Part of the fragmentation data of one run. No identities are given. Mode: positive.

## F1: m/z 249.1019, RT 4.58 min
249.1026:100 231.0997:2 217.9579:5 189.0660:65 171.0627:3 131.0489:3 119.0686:2 118.0655:3 106.0373:4 105.0339:38

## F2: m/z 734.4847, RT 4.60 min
534.8344:6 203.2365:4 185.1594:53 184.1660:5 183.1625:55 147.1856:13 128.9174:5 90.0504:4 75.1006:5 74.0971:100

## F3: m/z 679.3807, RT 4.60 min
572.0114:8 398.6600:6 350.1846:8 241.1203:18 205.1441:15 183.1623:16 144.8197:7 134.0520:23 132.0552:100 96.0786:11 87.9779:6 74.0970:55 66.9594:6

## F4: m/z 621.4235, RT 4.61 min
221.2508:4 185.1594:13 183.1624:56 147.1855:8 74.0971:100

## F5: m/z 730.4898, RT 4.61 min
292.2269:6 218.9333:5 218.9067:6 185.1593:14 183.1624:74 147.1855:12 74.0971:100

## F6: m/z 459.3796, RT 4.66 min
221.8470:13 132.0552:9 90.0556:6 77.9236:4 74.0971:100 57.0707:10

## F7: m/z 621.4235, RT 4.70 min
303.3290:3 185.1593:13 183.1624:42 147.1856:11 74.0971:100

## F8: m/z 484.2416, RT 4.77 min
484.2375:20 441.1956:4 423.1883:100 339.2111:4 185.9896:4 167.9798:40 124.9380:20 74.0971:6 62.9823:7 59.0498:6

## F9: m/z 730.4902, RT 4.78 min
577.3934:7 577.2991:4 403.2907:5 303.3265:3 292.2257:4 185.1596:18 183.1624:83 147.1851:13 125.1122:3 74.0971:100

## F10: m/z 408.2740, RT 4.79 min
408.2718:26 390.2600:21 371.2423:5 342.9334:5 328.2062:8 303.3410:7 303.2296:7 277.1537:8 249.1565:5 181.0986:5 128.9778:5 128.0320:15 74.0971:100 57.0706:10

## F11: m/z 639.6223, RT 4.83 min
639.6204:16 324.3070:100 323.3102:5 298.3105:12 114.0724:32 88.0763:3 85.1017:14 71.0862:18 57.0706:24

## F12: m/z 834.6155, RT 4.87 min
303.3264:4 218.1808:11 175.1325:3 117.0915:19 59.0499:100

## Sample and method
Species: Bacillus subtilis
Study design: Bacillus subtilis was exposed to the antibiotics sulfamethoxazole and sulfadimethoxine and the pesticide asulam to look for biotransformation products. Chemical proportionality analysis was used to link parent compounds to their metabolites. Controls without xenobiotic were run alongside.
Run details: treatment: untreated control
Project: ChemProp2-Xenobiotic Metabolism
Keywords: xenobiotic, sulfamethoxazole, sulfadimethoxine, asulam
Repository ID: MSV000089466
